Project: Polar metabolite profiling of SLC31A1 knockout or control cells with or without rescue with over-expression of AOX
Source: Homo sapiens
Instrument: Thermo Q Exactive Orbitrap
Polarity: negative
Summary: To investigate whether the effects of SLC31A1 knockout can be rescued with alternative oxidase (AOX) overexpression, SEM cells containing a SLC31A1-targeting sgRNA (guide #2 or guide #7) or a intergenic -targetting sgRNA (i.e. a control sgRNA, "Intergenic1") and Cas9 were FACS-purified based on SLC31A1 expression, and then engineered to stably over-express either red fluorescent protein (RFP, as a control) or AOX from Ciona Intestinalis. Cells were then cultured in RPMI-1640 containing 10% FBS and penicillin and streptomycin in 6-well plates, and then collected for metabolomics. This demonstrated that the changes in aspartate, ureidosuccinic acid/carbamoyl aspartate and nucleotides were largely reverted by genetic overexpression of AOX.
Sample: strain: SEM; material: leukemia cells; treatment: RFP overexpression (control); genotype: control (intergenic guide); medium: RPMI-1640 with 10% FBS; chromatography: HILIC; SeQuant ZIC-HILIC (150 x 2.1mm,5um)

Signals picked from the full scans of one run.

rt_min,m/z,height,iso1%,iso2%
5.45,261.062,8.4e5,-,-
5.45,230.995,6.8e5,-,-
5.45,202.014,5.9e5,-,-
5.45,396.175,5.7e5,-,-
5.45,246.986,3.1e5,-,-
5.48,189.992,1.0e6,-,-
5.48,173.006,6.4e5,-,-
5.48,244.008,4.0e5,-,-
5.50,222.982,1.0e6,-,-
5.50,257.938,9.0e5,-,-
5.50,188.984,8.8e5,-,-
5.50,121.030,7.8e5,-,-
5.50,259.096,3.7e5,-,-
5.52,394.749,1.3e6,-,-
5.53,175.486,1.3e6,-,-
5.53,138.968,9.2e5,-,-
5.53,286.971,5.4e5,-,-
5.53,230.008,5.3e5,-,-
5.55,277.990,1.1e6,-,-
5.55,416.947,9.3e5,-,-
5.55,156.001,6.5e5,-,-
5.58,168.046,8.5e5,-,-
5.58,217.021,7.1e5,-,-
5.58,201.002,6.7e5,-,-
5.58,306.843,5.3e5,-,-
5.60,244.008,4.0e5,-,-
5.60,307.004,1.4e6,-,-
5.60,111.994,7.1e5,-,-
5.62,257.945,1.2e6,-,-
5.63,87.997,1.1e6,-,-
5.63,154.994,9.1e5,-,-
5.63,76.748,4.3e5,-,-
5.65,258.100,5.7e5,-,-
5.65,259.949,2.3e5,-,-
5.65,108.003,8.1e5,-,-
5.67,396.022,6.6e5,-,-
5.67,258.084,4.8e5,-,-
5.68,154.996,1.2e6,-,-
5.68,180.988,5.9e5,-,-
5.70,395.189,7.3e5,-,-
5.70,141.019,1.2e6,-,-
5.70,174.002,9.8e5,-,-
5.70,215.987,6.8e5,-,-
5.70,149.998,6.5e5,-,-
5.70,88.107,5.2e5,-,-
5.73,137.105,1.3e6,-,-
5.73,759.975,9.1e5,-,-
5.73,156.996,6.7e5,-,-
5.74,586.993,1.2e6,-,-
5.74,229.962,3.1e5,-,-
5.75,391.034,1.1e6,-,-
5.75,135.030,7.5e5,-,-
5.75,83.014,7.4e5,-,-
5.75,71.014,7.0e5,-,-
5.75,274.000,5.0e5,-,-
5.75,154.015,4.5e5,-,-
5.75,153.946,4.2e5,-,-
5.75,625.952,3.7e5,-,-
5.75,399.960,3.5e5,-,-
5.77,415.010,4.6e5,-,-
5.77,395.170,1.5e6,-,-
5.77,154.996,1.1e6,-,-
5.77,85.029,9.9e5,-,-
5.77,205.974,6.0e5,-,-
5.77,154.047,4.1e5,-,-
5.80,102.020,1.1e6,-,-
5.80,156.001,6.8e5,-,-
5.80,307.128,3.7e5,-,-
5.82,394.763,1.4e6,-,-
5.82,145.014,1.4e6,-,-
5.82,217.021,7.6e5,-,-
5.82,175.982,6.1e5,-,-
5.82,167.988,3.5e5,-,-
5.82,278.997,2.8e5,-,-
5.85,106.996,1.4e6,-,-
5.85,258.977,9.4e5,-,-
5.85,152.984,8.7e5,-,-
5.85,88.107,4.6e5,-,-
5.85,243.985,4.6e5,-,-
5.87,257.869,8.9e5,-,-
5.87,87.009,5.4e5,-,-
5.87,156.959,4.1e5,-,-
5.87,234.970,2.8e5,-,-
5.87,244.007,2.5e5,-,-
5.89,396.022,7.4e5,-,-
5.89,307.015,5.5e5,-,-
5.90,189.992,5.7e5,-,-
5.90,151.994,3.5e5,-,-
5.92,306.957,5.3e5,-,-
5.92,394.753,1.4e6,-,-
5.92,179.996,7.2e5,-,-
5.92,409.045,6.8e5,-,-
5.92,335.017,5.1e5,-,-
5.92,243.990,4.0e5,-,-
5.92,135.030,3.9e5,-,-
5.92,75.009,3.6e5,-,-
5.92,289.954,2.7e5,-,-
5.94,395.186,6.9e5,-,-
5.95,395.941,7.3e5,-,-
5.95,214.995,7.1e5,-,-
5.95,368.011,3.7e5,-,-
5.97,106.996,1.1e6,-,-
5.97,154.996,7.6e5,-,-
5.97,94.996,6.7e5,-,-
5.97,156.001,5.3e5,-,-
5.97,261.061,2.7e5,-,-
5.97,234.985,2.6e5,-,-
6.00,395.179,1.1e6,-,-
6.00,175.486,6.7e5,-,-
6.00,154.015,4.4e5,-,-
6.02,394.742,4.2e5,-,-
6.02,228.951,7.9e5,-,-
6.02,152.985,7.4e5,-,-
6.02,198.002,5.4e5,-,-
6.04,257.945,5.5e5,-,-
6.04,395.187,4.8e5,-,-
6.05,259.970,6.4e5,-,-
6.07,257.959,1.3e6,-,-
6.07,306.957,4.8e5,-,-
6.07,429.936,3.5e5,-,-
6.07,338.958,9.4e5,-,-
6.07,286.920,4.7e5,-,-
6.07,215.988,4.1e5,-,-
6.07,368.012,3.7e5,-,-
6.07,270.042,2.8e5,-,-
6.09,394.881,7.8e5,-,-
6.10,258.088,8.0e5,-,-
6.10,458.909,6.3e5,-,-
6.12,399.968,3.1e5,-,-
6.12,154.996,1.0e6,-,-
6.12,87.997,8.1e5,-,-
6.12,88.106,4.3e5,-,-
6.12,200.013,4.0e5,-,-
6.14,395.051,9.1e5,-,-
6.14,307.129,2.9e5,-,-
6.15,258.091,1.1e6,-,-
6.15,307.004,8.5e5,-,-
6.15,189.979,4.3e5,-,-
6.15,76.748,2.7e5,-,-
6.17,106.996,1.2e6,-,-
6.17,395.942,8.8e5,-,-
6.17,618.958,3.7e5,-,-
6.19,258.101,3.3e5,-,-
6.19,306.842,2.9e5,-,-
6.21,394.881,9.9e5,-,-
6.21,391.034,4.5e5,-,-
6.22,394.750,1.3e6,18,-
6.22,179.996,4.5e5,-,-
6.22,175.486,4.3e5,-,-
6.24,395.036,1.4e6,-,-
6.24,306.971,1.1e6,-,-
6.24,189.992,3.6e5,-,-
6.27,87.996,1.4e6,-,-
6.27,154.003,6.8e5,-,-
6.27,246.023,6.0e5,-,-
6.27,88.107,5.8e5,-,-
6.27,174.002,5.2e5,-,-
6.27,78.906,2.8e5,-,-
6.29,262.984,7.3e5,-,-
6.29,395.048,6.4e5,-,-
6.29,306.967,9.8e5,-,-
6.29,138.988,4.6e5,-,-
6.32,94.996,7.3e5,-,-
6.32,156.001,7.1e5,-,-
6.32,177.979,5.9e5,-,-
6.32,243.990,5.2e5,-,-
6.34,258.088,5.8e5,-,-
6.34,258.000,1.4e6,-,-
6.34,154.996,9.4e5,-,-
6.34,198.002,4.5e5,-,-
6.34,234.970,4.5e5,-,-
6.34,87.009,4.2e5,-,-
6.34,75.009,4.0e5,-,-
6.37,152.985,1.2e6,-,-
6.37,106.996,1.0e6,-,-
6.37,123.986,5.4e5,-,-
6.37,197.481,4.0e5,-,-
6.37,154.048,3.7e5,-,-
6.37,169.995,2.1e5,-,-
6.39,307.015,4.9e5,-,-
6.39,94.996,8.7e5,-,-
6.39,154.003,7.5e5,-,-
6.39,202.987,4.6e5,-,-
6.42,152.985,8.2e5,-,-
6.42,122.025,5.5e5,-,-
6.42,257.867,5.1e5,-,-
6.42,352.982,4.0e5,-,-
6.44,396.022,6.7e5,-,-
6.44,257.874,9.1e5,-,-
6.44,232.993,6.3e5,-,-
6.46,395.914,9.0e5,-,-
6.46,395.926,7.6e5,-,-
6.46,396.909,4.9e5,-,-
6.47,258.094,9.4e5,-,-
6.47,106.996,8.6e5,-,-
6.49,394.765,1.2e6,-,-
6.49,395.186,1.2e6,-,-
6.49,395.066,5.7e5,-,-
6.49,201.021,3.2e5,-,-
6.51,394.882,9.1e5,-,-
6.51,258.004,5.8e5,-,-
6.52,335.017,3.8e5,-,-
6.52,167.988,3.6e5,-,-
6.52,594.978,2.3e5,-,-
6.55,306.967,9.9e5,-,-
6.55,112.988,7.6e5,-,-
6.55,88.107,3.6e5,-,-
6.55,98.994,2.5e5,-,-
6.55,306.844,2.2e5,-,-
6.57,795.941,4.4e5,-,-
6.59,366.000,1.9e5,-,-
6.62,154.996,6.2e5,-,-
6.62,105.019,2.4e5,-,-
6.65,94.996,3.7e5,-,-
6.65,625.953,3.2e5,-,-
6.65,248.974,2.4e5,-,-
6.67,379.978,2.4e5,-,-
6.67,274.000,1.4e5,-,-
6.70,99.009,1.4e6,-,-
6.70,316.040,3.0e5,-,-
6.70,828.897,2.1e5,-,-
6.70,129.056,1.8e5,-,-
6.70,244.007,1.0e5,-,-
6.72,112.988,7.7e5,-,-
6.74,395.049,3.4e5,-,-
6.75,814.922,3.3e5,-,-
6.75,154.048,1.6e5,-,-
6.77,759.975,8.6e5,61,-
6.77,217.021,5.1e5,-,-
6.77,277.009,3.4e5,-,-
6.77,123.009,2.8e5,-,-
6.77,123.995,1.4e5,-,-
6.77,84.332,1.2e5,-,-
6.79,276.017,7.3e5,-,-
6.80,112.988,7.6e5,-,-
6.80,584.977,4.3e5,-,-
6.80,270.042,1.5e5,-,-
6.82,812.924,1.2e6,-,-
6.82,118.030,1.9e5,-,-
6.82,568.984,1.4e5,-,-
6.82,834.906,1.4e5,-,-
6.82,168.984,1.3e5,-,-
6.82,247.012,9.1e4,-,-
6.82,293.175,8.8e4,-,-
6.85,245.015,1.1e6,-,-
6.85,200.998,3.3e5,-,-
6.85,585.982,2.0e5,-,-
6.85,141.018,1.0e5,-,-
6.87,394.897,3.9e5,-,-
6.87,553.004,1.2e5,-,-
6.87,355.053,6.3e5,-,-
6.87,201.026,5.0e5,-,-
6.87,246.023,4.9e5,-,-
6.87,189.004,1.4e5,-,-
6.89,337.042,2.4e5,-,-
6.89,244.007,7.5e4,-,-
6.90,291.053,9.1e5,-,-
6.90,247.027,4.6e5,-,-
6.90,169.014,4.3e5,-,-
6.90,417.069,3.6e5,-,-
6.90,378.989,2.7e5,-,-
6.90,290.057,2.5e5,-,-
6.90,273.062,2.4e5,-,-
6.90,761.973,2.1e5,-,-
6.90,292.011,2.0e5,-,-
6.90,394.762,1.8e5,-,-
6.90,313.056,1.7e5,-,-
6.90,357.047,1.6e5,-,-
6.90,261.043,1.5e5,-,-
6.90,251.077,1.3e5,-,-
6.90,363.075,8.1e4,-,-
6.90,556.026,7.0e4,-,-
6.90,348.996,6.8e4,-,-
6.92,321.002,1.5e6,-,-
6.92,275.041,7.9e5,-,-
6.92,246.067,3.4e5,-,-
6.92,362.043,1.8e5,-,-
6.92,594.977,1.5e5,-,-
6.92,288.975,1.4e5,-,-
6.92,382.965,1.3e5,-,-
6.92,315.072,1.1e5,-,-
6.92,361.059,9.4e4,-,-
6.92,556.983,8.2e4,-,-
6.92,345.065,8.1e4,-,-
6.92,364.042,7.7e4,-,-
6.92,317.069,7.1e4,-,-
6.92,163.061,1.3e6,-,-
6.92,159.011,8.7e5,-,-
6.92,207.051,7.3e5,-,-
6.92,189.041,6.1e5,-,-
6.92,71.014,5.2e5,-,-
6.92,377.073,4.9e5,16,-
6.92,235.046,4.0e5,-,-
6.92,237.062,3.1e5,-,-
6.92,324.066,3.1e5,-,-
6.92,304.068,3.0e5,24,-
6.92,203.020,2.7e5,-,-
6.92,205.036,2.5e5,-,-
6.92,158.014,2.5e5,-,-
6.92,141.019,2.5e5,-,-
6.92,307.067,2.5e5,-,-
6.92,122.007,2.4e5,-,-
6.92,103.040,2.0e5,-,-
6.92,116.035,2.0e5,-,-
6.92,782.950,1.9e5,-,-
6.92,359.062,1.9e5,-,-
6.92,148.033,1.8e5,-,-
6.92,301.057,1.8e5,-,-
6.92,156.996,1.7e5,-,-
6.92,289.037,1.7e5,-,-
6.92,164.028,1.6e5,-,-
6.92,368.984,1.6e5,-,-
6.92,221.067,1.4e5,-,-
6.92,296.476,1.3e5,-,-
6.92,134.049,1.3e5,-,-
6.92,220.083,1.2e5,-,-
6.92,198.986,9.9e4,-,-
6.92,302.052,9.6e4,-,-
6.92,215.056,9.3e4,-,-
6.92,254.015,7.9e4,-,-
6.92,389.819,7.5e4,-,-
6.94,291.036,1.3e5,-,-
6.94,389.053,1.0e5,-,-
6.95,586.994,1.3e6,25,10
6.95,116.072,1.3e6,-,-
6.95,161.009,1.3e6,-,-
6.95,120.999,1.3e6,-,-
6.95,172.025,1.0e6,-,-
6.95,165.997,1.0e6,-,-
6.95,275.022,1.0e6,-,-
6.95,122.086,9.2e5,-,-
6.95,363.039,8.2e5,-,-
6.95,87.009,7.6e5,-,-
6.95,319.068,5.5e5,-,-
6.95,318.052,4.4e5,-,-
6.95,126.905,4.1e5,-,-
6.95,142.015,3.9e5,-,-
6.95,361.023,3.6e5,-,-
6.95,365.011,3.1e5,-,-
6.95,593.960,2.9e5,-,-
6.95,289.056,2.9e5,-,-
6.95,139.999,2.6e5,-,-
6.95,274.025,2.4e5,-,-
6.95,555.022,2.3e5,-,-
6.95,166.015,2.3e5,-,-
6.95,405.069,2.2e5,-,-
6.95,557.020,2.1e5,-,-
6.95,353.037,2.0e5,-,-
6.95,106.996,2.0e5,-,-
6.95,294.994,1.7e5,-,-
6.95,322.997,1.7e5,-,-
6.95,303.073,1.6e5,-,-
6.95,431.066,1.6e5,-,-
6.95,176.028,1.6e5,-,-
6.95,377.054,1.4e5,-,-
6.95,185.009,1.4e5,-,-
6.95,125.002,1.4e5,-,-
6.95,91.249,1.3e5,-,-
6.95,523.074,1.2e5,-,-
6.95,227.202,1.2e5,-,-
6.95,419.084,1.2e5,-,-
6.95,139.040,1.2e5,-,-
6.95,144.002,9.5e4,-,-
6.95,373.022,8.8e4,-,-
6.95,401.073,8.5e4,-,-
6.95,347.044,8.1e4,-,-
6.95,608.977,8.1e4,-,-
6.95,99.007,8.0e4,-,-
6.95,344.980,7.5e4,-,-
6.97,393.037,1.4e5,-,-
6.97,518.963,1.3e5,-,-
6.97,406.994,1.0e5,-,-
6.97,390.037,1.1e6,-,-
6.97,287.041,6.9e5,16,-
6.97,361.079,3.0e5,-,-
6.97,315.036,2.7e5,-,-
6.97,200.057,2.6e5,-,-
6.97,291.009,2.3e5,-,-
6.97,73.029,1.8e5,-,-
6.97,433.080,1.7e5,-,-
6.97,100.012,1.6e5,-,-
6.97,124.988,1.4e5,-,-
6.97,139.005,1.3e5,-,-
6.97,334.991,1.2e5,-,-
6.97,153.946,1.0e5,-,-
6.97,364.809,1.0e5,-,-
6.97,425.004,8.6e4,-,-
6.97,399.058,8.5e4,-,-
6.97,371.063,7.0e4,-,-
6.99,289.029,1.3e6,14,-
6.99,579.002,7.5e4,-,-
6.99,594.965,7.5e4,-,-
7.00,152.996,4.5e5,-,-
7.00,241.021,4.2e5,-,-
7.00,275.004,3.5e5,-,-
7.00,245.040,3.0e5,-,-
7.00,108.004,2.3e5,-,-
7.00,199.025,2.3e5,-,-
7.00,137.036,2.2e5,-,-
7.00,183.988,1.8e5,-,-
